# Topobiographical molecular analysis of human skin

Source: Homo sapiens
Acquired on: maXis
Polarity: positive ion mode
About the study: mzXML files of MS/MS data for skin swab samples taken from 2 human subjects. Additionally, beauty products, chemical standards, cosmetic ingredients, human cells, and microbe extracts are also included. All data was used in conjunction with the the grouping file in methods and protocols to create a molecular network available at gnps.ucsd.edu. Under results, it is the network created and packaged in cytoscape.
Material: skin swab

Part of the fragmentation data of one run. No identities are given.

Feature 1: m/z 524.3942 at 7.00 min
(509.402 999), (327.197 319), (510.405 264), (443.332 223), (177.111 140), (195.126 107), (315.287 105), (271.262 102), (283.173 99), (421.350 96), (521.223 91), (304.178 88), (133.086 85), (117.093 77), (444.326 72), (125.135 69), (188.156 69), (189.071 66)

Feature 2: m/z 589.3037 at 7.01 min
(589.299 999), (142.939 161), (485.349 141), (509.345 100), (587.278 85), (311.297 79), (470.353 79), (108.056 72), (333.245 72), (510.413 64), (587.348 61), (116.080 59), (143.026 59), (424.233 59), (283.263 56), (127.109 54), (133.087 54), (161.115 54)

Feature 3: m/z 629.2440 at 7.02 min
(629.235 999), (199.122 79), (284.172 79), (309.217 73), (589.272 70), (173.149 67), (345.225 67), (573.738 67), (627.301 67), (233.095 64), (283.194 64), (441.398 64), (586.139 64), (105.033 61), (147.073 61), (214.114 61), (297.242 61), (133.084 58)

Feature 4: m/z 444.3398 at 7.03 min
(444.338 999), (100.116 74), (243.195 74), (379.194 66), (271.150 63), (173.093 57), (241.147 57), (247.155 57), (128.061 55), (178.121 55), (260.194 55), (260.835 55), (383.294 55), (233.861 52), (299.244 52), (427.296 52)

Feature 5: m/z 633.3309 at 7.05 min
(633.324 999), (553.435 148), (513.371 136), (622.942 113), (623.452 113), (470.336 96), (188.099 81), (625.404 81), (330.697 78), (384.248 78), (524.849 75), (630.243 75), (219.127 72), (311.285 72), (604.313 72), (208.137 70), (578.912 70), (261.105 67)

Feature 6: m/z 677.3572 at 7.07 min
(677.349 999), (675.461 319), (557.403 254), (365.133 190), (337.097 92), (558.400 77), (338.106 73), (239.084 67), (673.756 65), (341.239 63), (371.238 63), (366.147 60), (576.397 60), (254.139 58), (598.451 58), (246.134 54), (133.086 52), (292.211 52)

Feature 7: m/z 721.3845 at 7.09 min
(721.378 999), (601.430 340), (421.286 118), (311.298 104), (620.441 104), (425.971 96), (719.458 88), (221.124 85), (314.317 74), (344.221 74), (149.059 69), (325.181 69), (453.259 69), (642.497 69), (221.082 66), (602.432 66), (235.792 63), (317.703 63)

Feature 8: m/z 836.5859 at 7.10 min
(836.578 999), (793.529 208), (832.624 140), (833.629 94), (794.523 75), (159.127 37), (795.522 37), (158.124 35), (311.291 35), (365.136 35), (834.624 25), (117.090 24), (217.174 22), (292.221 22), (338.106 22), (473.986 22), (518.046 22), (690.157 22)

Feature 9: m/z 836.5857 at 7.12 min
(836.578 999), (832.621 95), (793.528 92), (794.534 82), (833.621 32), (157.123 19), (834.634 18), (494.566 17), (447.294 16), (796.542 16), (833.331 16), (233.050 14), (274.214 14), (338.103 14), (361.292 14), (251.039 13), (173.084 13), (329.188 13)

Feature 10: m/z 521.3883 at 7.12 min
(521.383 999), (512.872 585), (513.374 555), (513.879 282), (515.352 239), (515.846 192), (177.110 179), (516.346 175), (474.324 154), (511.281 137), (361.201 132), (414.761 132), (504.365 132), (439.162 124), (221.138 120), (457.166 120), (458.197 115), (281.193 111)

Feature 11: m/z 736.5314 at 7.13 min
(736.526 999), (732.569 61), (115.108 45), (397.276 41), (733.578 37), (622.424 36), (658.483 33), (375.213 31), (167.069 30), (231.190 29), (464.545 28), (232.202 26), (447.336 26), (620.000 26), (383.198 25), (604.342 25), (733.866 25), (117.093 24)

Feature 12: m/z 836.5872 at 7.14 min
(836.579 999), (832.623 137), (794.539 118), (793.526 108), (833.627 59), (427.219 56), (835.023 39), (474.099 35), (834.648 35), (157.123 33), (489.297 33), (612.184 33), (834.526 33), (219.118 32), (351.273 32), (383.777 30), (622.324 30), (680.477 30)

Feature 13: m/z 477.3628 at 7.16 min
(468.847 999), (469.348 671), (471.323 559), (471.828 173), (469.847 164), (371.221 158), (413.305 109), (160.971 106), (475.318 103), (370.733 100), (470.361 100), (362.219 97), (329.301 94), (102.068 91), (232.128 91), (177.109 88), (254.145 88), (349.702 88)

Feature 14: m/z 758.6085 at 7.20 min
(157.072 999), (177.107 999), (283.257 999), (153.125 913), (201.085 913), (185.033 869), (437.771 869), (504.104 869), (742.579 869), (231.194 826), (353.209 826), (735.245 826), (751.142 826), (173.152 782), (617.044 782), (714.543 738)

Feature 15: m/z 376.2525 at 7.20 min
(376.247 999), (173.150 135), (203.115 106), (369.262 102), (149.027 99), (357.275 99), (369.753 99), (202.109 95), (232.134 95), (243.179 95), (151.110 88), (215.052 84), (272.700 84), (293.172 84), (361.329 84), (117.091 80), (185.024 77), (209.062 77)

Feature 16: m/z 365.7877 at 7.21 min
(233.179 999), (291.216 881), (285.285 852), (317.189 676), (335.811 617), (351.794 617), (357.263 617), (115.034 558), (231.194 558), (350.326 558), (115.114 500)

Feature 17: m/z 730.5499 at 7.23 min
(173.153 999), (231.194 579), (713.539 275), (115.111 228), (289.236 195), (714.542 157), (347.278 150), (117.091 123), (291.214 120), (175.132 114), (174.156 101), (405.320 67), (232.197 54), (367.270 54), (233.175 43)

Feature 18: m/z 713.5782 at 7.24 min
(173.153 999), (231.194 426), (115.110 200), (289.233 130), (699.521 115), (285.276 90), (117.090 82), (159.135 79), (233.176 76), (291.215 74), (175.131 65), (347.275 65), (232.202 64), (349.260 62), (133.081 58), (292.214 54), (700.529 52), (290.242 50)

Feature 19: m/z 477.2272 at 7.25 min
(477.223 999), (279.060 115), (143.066 85), (269.247 83), (130.964 54), (137.132 54), (184.079 54), (283.040 54), (369.195 54), (191.180 49), (445.798 49), (135.082 46), (161.061 46), (204.166 46), (221.976 46), (360.080 46), (385.894 46), (457.053 46)

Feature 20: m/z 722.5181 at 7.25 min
(722.509 999), (718.554 310), (719.549 126), (311.294 102), (539.597 90), (462.256 87), (212.094 84), (200.130 75), (225.031 72), (263.136 72), (272.195 72), (707.067 72), (712.459 69), (244.151 66), (284.198 66), (351.205 66), (617.640 66), (661.959 66)

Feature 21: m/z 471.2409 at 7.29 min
(471.235 999), (233.183 103), (215.145 92), (267.157 92), (433.166 92), (391.327 88), (203.176 80), (340.711 80), (149.088 76), (435.092 76), (165.093 72), (195.069 72), (297.187 72), (367.261 72), (430.864 72), (435.295 72), (142.936 53)

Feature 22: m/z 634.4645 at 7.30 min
(634.456 999), (133.087 310), (283.253 212), (311.292 200), (190.116 141), (210.111 135), (117.093 124), (309.192 124), (631.412 104), (221.134 102), (632.489 93), (342.235 90), (631.514 90), (403.765 87), (630.467 87), (295.948 85), (325.791 85), (330.202 85)

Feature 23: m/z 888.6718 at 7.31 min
(888.663 999), (369.297 157), (157.122 127), (445.299 81), (364.338 72), (444.302 70), (283.268 65), (449.248 65), (465.216 65), (273.207 60), (215.162 56), (872.643 54), (461.970 49), (582.429 46), (466.039 45), (437.326 41), (452.545 41), (471.237 41)

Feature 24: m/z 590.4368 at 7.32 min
(590.433 999), (283.258 132), (284.266 89), (133.085 81), (311.295 81), (447.265 60), (588.889 55), (124.081 53), (587.475 53), (123.117 49), (199.127 49), (232.077 49), (286.274 49), (221.140 47), (243.150 47), (435.209 47), (587.386 47), (133.961 45)

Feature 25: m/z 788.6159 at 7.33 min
(788.608 999), (231.196 275), (173.149 268), (289.235 128), (311.291 125), (688.675 114), (774.003 103), (146.093 100), (175.130 100), (771.589 96), (227.206 93), (786.006 93), (278.038 89), (233.068 86), (551.406 86), (772.595 86), (155.070 82), (183.985 82)

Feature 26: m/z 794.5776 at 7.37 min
(794.567 999), (133.085 216), (790.619 161), (791.617 84), (177.112 64), (792.611 63), (221.136 52), (265.170 52), (230.169 46), (662.993 46), (124.081 45), (231.205 45), (791.306 45), (403.015 43), (447.302 43), (515.290 43), (701.392 43), (178.118 41)

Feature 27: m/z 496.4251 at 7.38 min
(479.392 999), (413.322 834), (283.262 553), (414.327 430), (283.175 321), (133.085 254), (284.265 246), (329.305 195), (415.333 193), (480.400 190), (285.275 162), (241.252 156), (481.391 151), (265.160 145), (177.106 140), (330.309 123), (369.226 120), (416.335 112)

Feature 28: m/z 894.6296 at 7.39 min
(851.570 999), (311.293 555), (891.659 555), (215.165 476), (890.674 381), (207.017 333), (885.079 278), (892.580 246), (892.678 246), (885.583 238), (888.030 222), (527.233 198), (178.129 190), (369.302 190), (747.512 190), (852.576 190), (874.690 190), (887.556 190)

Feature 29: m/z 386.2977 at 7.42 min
(175.132 999), (117.090 666), (233.175 502), (115.110 324), (173.151 324), (291.214 210), (176.137 207), (349.258 120), (292.215 108), (234.176 102), (309.230 96), (290.239 89), (384.285 83), (193.144 80), (115.076 77), (145.121 74), (231.202 74), (232.188 74)

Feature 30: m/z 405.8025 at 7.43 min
(214.155 999), (391.338 843), (173.150 721), (115.112 547), (185.132 486), (397.285 478), (171.139 408), (203.111 391), (397.782 391), (117.088 365), (173.046 330), (116.114 321), (272.199 321), (213.078 278), (289.131 278), (347.172 278), (172.144 252), (232.130 252)

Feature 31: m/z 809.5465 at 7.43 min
(809.538 999), (311.282 117), (442.225 60), (405.089 52), (441.220 52), (561.348 52), (294.165 50), (305.143 50), (705.529 50), (766.647 46), (807.913 46), (255.122 44), (577.392 44), (653.449 44), (337.104 42), (375.194 42), (500.281 42), (515.190 42)

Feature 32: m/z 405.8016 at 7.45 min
(214.157 999), (173.153 853), (115.112 720), (347.168 720), (397.282 661), (185.129 647), (398.289 617), (397.784 588), (203.108 573), (347.277 500), (165.086 441), (212.175 397), (403.817 397), (273.176 382), (290.680 382), (391.342 382), (154.069 367), (171.141 367)

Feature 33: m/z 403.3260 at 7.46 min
(249.097 999), (173.154 647), (203.113 633), (231.092 633), (214.155 605), (386.809 605), (394.806 591), (171.136 577), (289.133 577), (347.174 549), (115.112 506), (117.090 422), (174.091 366), (201.116 352), (387.297 352), (269.707 338), (271.107 338), (272.190 338)

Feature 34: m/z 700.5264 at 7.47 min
(700.519 999), (173.153 276), (199.123 92), (115.112 90), (243.153 75), (231.194 71), (174.159 70), (177.108 70), (210.116 67), (133.086 65), (168.108 61), (175.131 60), (355.792 57), (155.096 56), (188.098 56), (311.287 55), (695.059 49), (221.139 47)

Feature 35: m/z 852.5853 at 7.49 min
(849.614 999), (595.336 952), (283.258 666), (177.111 618), (848.609 587), (311.295 444), (284.277 428), (450.069 428), (809.526 412), (210.107 381), (253.161 381), (823.495 381), (159.097 365), (285.275 365), (352.216 365), (117.089 349), (191.129 349), (355.781 349)

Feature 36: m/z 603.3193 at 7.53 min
(603.313 999), (483.364 162), (524.452 154), (175.133 150), (365.132 112), (499.362 112), (523.420 112), (458.345 108), (105.033 100), (133.086 96), (244.129 96), (502.388 96), (264.237 93), (139.050 89), (169.959 85), (266.105 85), (500.377 81), (303.222 77)

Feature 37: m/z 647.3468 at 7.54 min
(647.339 999), (527.390 157), (177.110 108), (337.101 92), (265.163 88), (133.084 82), (166.093 79), (645.405 67), (243.153 58), (254.139 58), (210.115 57), (528.399 53), (124.078 50), (178.113 49), (239.087 47), (567.378 45), (348.250 44), (255.135 40)

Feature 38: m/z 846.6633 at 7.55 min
(829.626 999), (173.151 810), (844.593 534), (841.547 517), (273.219 500), (283.259 500), (413.212 482), (307.098 465), (738.500 465), (231.191 430), (339.135 430), (500.286 396), (450.276 379), (219.156 362), (284.267 362), (657.470 362), (232.199 345), (341.147 345)

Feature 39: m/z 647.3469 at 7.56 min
(647.340 999), (527.392 163), (239.089 109), (568.478 86), (337.104 79), (133.087 76), (388.245 65), (265.096 63), (371.234 62), (243.121 57), (221.133 56), (567.443 56), (284.110 54), (567.387 54), (177.107 53), (336.781 53), (613.339 53), (142.933 50)

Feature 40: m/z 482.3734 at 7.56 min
(473.854 999), (476.335 586), (157.121 404), (474.849 352), (474.358 320), (264.182 193), (233.176 167), (476.834 165), (215.165 162), (273.207 159), (235.159 136), (206.138 124), (290.725 107), (293.198 107), (175.134 104), (447.322 104), (141.111 101), (477.341 101)

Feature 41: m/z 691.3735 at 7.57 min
(691.366 999), (571.421 243), (572.424 145), (276.155 91), (689.497 79), (573.419 75), (590.422 66), (251.084 56), (689.551 52), (221.082 50), (285.268 50), (653.337 50), (190.042 48), (233.086 48), (285.846 48), (391.293 48), (577.263 48), (186.124 46)

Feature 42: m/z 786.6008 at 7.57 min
(771.574 999), (173.152 800), (231.194 673), (772.584 429), (177.108 333), (289.234 333), (639.462 311), (347.281 215), (349.254 200), (423.324 200), (168.101 192), (295.691 192), (399.812 185), (556.019 185), (720.393 185), (174.157 178), (249.207 178), (191.173 170)

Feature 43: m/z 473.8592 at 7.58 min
(157.120 999), (471.362 886), (473.855 631), (273.206 510), (215.163 473), (206.139 396), (331.241 356), (175.134 336), (291.214 328), (233.174 299), (389.291 222), (177.117 206), (158.122 194), (204.162 182), (349.255 182), (117.091 174), (235.164 158), (299.730 158)

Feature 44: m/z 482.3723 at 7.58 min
(473.856 999), (157.122 486), (474.355 426), (476.331 330), (476.839 311), (264.179 268), (273.204 207), (235.159 197), (482.375 191), (215.163 164), (206.136 161), (293.200 139), (322.216 128), (101.097 123), (262.194 120), (331.243 106), (377.786 106), (474.856 87)

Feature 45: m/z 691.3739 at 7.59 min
(691.367 999), (571.417 215), (572.417 74), (689.483 74), (611.476 48), (243.123 45), (671.524 40), (300.235 33), (377.236 33), (239.083 32), (291.206 32), (659.975 29), (237.065 28), (415.264 28), (591.437 28), (131.009 27), (188.150 27), (203.088 27)

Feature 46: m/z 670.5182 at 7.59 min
(589.428 999), (283.261 772), (670.511 350), (590.428 225), (299.291 133), (667.481 89), (284.267 87), (668.473 84), (232.131 82), (252.020 79), (654.504 74), (651.504 72), (659.468 69), (564.891 66), (661.460 66), (653.479 61), (668.982 61), (133.083 59)

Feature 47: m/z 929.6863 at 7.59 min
(157.120 999), (215.163 656), (273.206 332), (158.122 301), (274.207 206), (115.075 168), (99.079 153), (191.103 149), (117.090 137), (926.507 133), (331.247 122), (291.210 114), (216.164 103), (329.205 95), (565.368 95), (736.394 92), (265.117 88), (350.263 88)

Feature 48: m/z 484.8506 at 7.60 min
(157.120 999), (474.352 822), (473.852 644), (476.333 622), (264.183 607), (476.832 578), (235.159 496), (233.177 466), (291.216 400), (433.318 326), (482.368 318), (215.166 274), (293.197 244), (290.725 237), (366.244 215), (482.875 215), (340.237 200), (477.847 200)

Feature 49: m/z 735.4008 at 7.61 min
(735.391 999), (615.438 250), (616.452 71), (635.470 70), (655.503 66), (634.462 59), (177.114 50), (636.462 45), (239.086 41), (656.506 39), (392.270 37), (368.298 34), (418.068 34), (446.310 34), (265.159 32), (385.258 32), (617.442 32), (144.074 30)

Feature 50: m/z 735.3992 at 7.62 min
(735.393 999), (615.446 362), (655.496 110), (634.458 95), (616.441 92), (210.115 88), (433.985 88), (239.084 72), (265.101 67), (370.013 65), (317.692 63), (314.240 61), (358.267 61), (633.465 61), (656.532 59), (102.073 56), (391.177 56), (619.406 54)

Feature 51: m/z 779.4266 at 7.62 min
(779.421 999), (659.470 511), (660.473 196), (678.482 153), (661.462 122), (329.309 102), (679.500 85), (435.307 82), (239.076 74), (640.719 71), (286.223 68), (375.194 68), (438.320 68), (124.087 65), (353.224 65), (133.087 62), (179.128 62), (449.310 62)

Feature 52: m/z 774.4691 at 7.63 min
(677.479 999), (678.482 355), (679.483 154), (659.462 116), (697.378 78), (239.082 70), (311.289 65), (770.989 65), (184.881 62), (227.196 62), (205.099 59), (373.086 59), (374.982 59), (699.521 59), (115.107 57), (173.157 57), (289.241 57), (368.000 57)

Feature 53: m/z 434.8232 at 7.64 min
(173.152 999), (426.305 825), (115.110 462), (214.152 462), (426.809 365), (424.327 274), (231.196 265), (427.309 231), (117.092 211), (272.195 211), (424.830 208), (243.175 203), (423.828 191), (395.213 143), (427.815 140), (301.215 131), (174.156 128), (116.115 126)

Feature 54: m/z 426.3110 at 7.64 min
(173.153 999), (231.194 512), (115.110 490), (214.156 430), (233.174 361), (185.135 302), (243.171 292), (117.089 267), (291.216 226), (174.156 173), (175.131 173), (234.179 166), (415.319 163), (244.174 157), (232.198 154), (347.282 154), (424.326 151), (272.701 135)

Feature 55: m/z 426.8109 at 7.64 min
(173.153 999), (214.155 796), (115.110 655), (185.133 539), (231.194 452), (243.172 425), (289.239 417), (272.195 387), (175.133 291), (117.090 283), (291.217 203), (232.185 195), (233.170 165), (299.236 153), (159.136 145), (389.246 145), (272.696 134), (387.267 134)

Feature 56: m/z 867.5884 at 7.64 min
(867.580 999), (766.531 134), (787.578 67), (241.162 62), (747.537 60), (767.518 60), (503.303 53), (297.221 51), (508.009 51), (851.827 51), (289.234 49), (557.384 47), (659.460 47), (287.138 45), (403.785 45), (591.348 45), (730.363 45), (748.528 45)

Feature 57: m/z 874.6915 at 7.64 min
(874.679 999), (231.196 113), (870.572 69), (157.087 61), (735.389 59), (216.100 54), (289.223 54), (829.607 54), (361.318 52), (404.245 52), (438.312 52), (117.090 49), (568.161 49), (751.409 49), (781.497 47), (871.577 44), (464.275 37), (347.285 34)

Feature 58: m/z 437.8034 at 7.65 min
(437.797 999), (426.807 186), (173.152 182), (339.284 151), (434.783 151), (435.810 146), (427.307 141), (243.177 136), (419.238 136), (435.281 119), (435.782 119), (435.326 117), (436.286 115), (426.308 112), (214.155 108), (231.195 108), (361.325 84), (420.245 79)

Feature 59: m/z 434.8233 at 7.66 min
(426.305 999), (173.152 959), (115.110 621), (214.153 572), (423.828 487), (426.806 402), (434.817 355), (424.330 351), (243.174 308), (272.196 286), (185.132 262), (427.306 257), (231.194 226), (117.089 201), (419.240 190), (301.218 168), (174.155 166), (347.171 159)

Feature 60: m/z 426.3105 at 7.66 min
(173.152 999), (214.154 504), (185.132 490), (115.112 480), (231.195 401), (233.173 328), (117.091 312), (175.133 201), (347.278 201), (291.212 180), (289.236 178), (193.142 172), (371.239 160), (272.195 158), (232.197 144), (173.118 124), (290.236 120), (423.830 120)
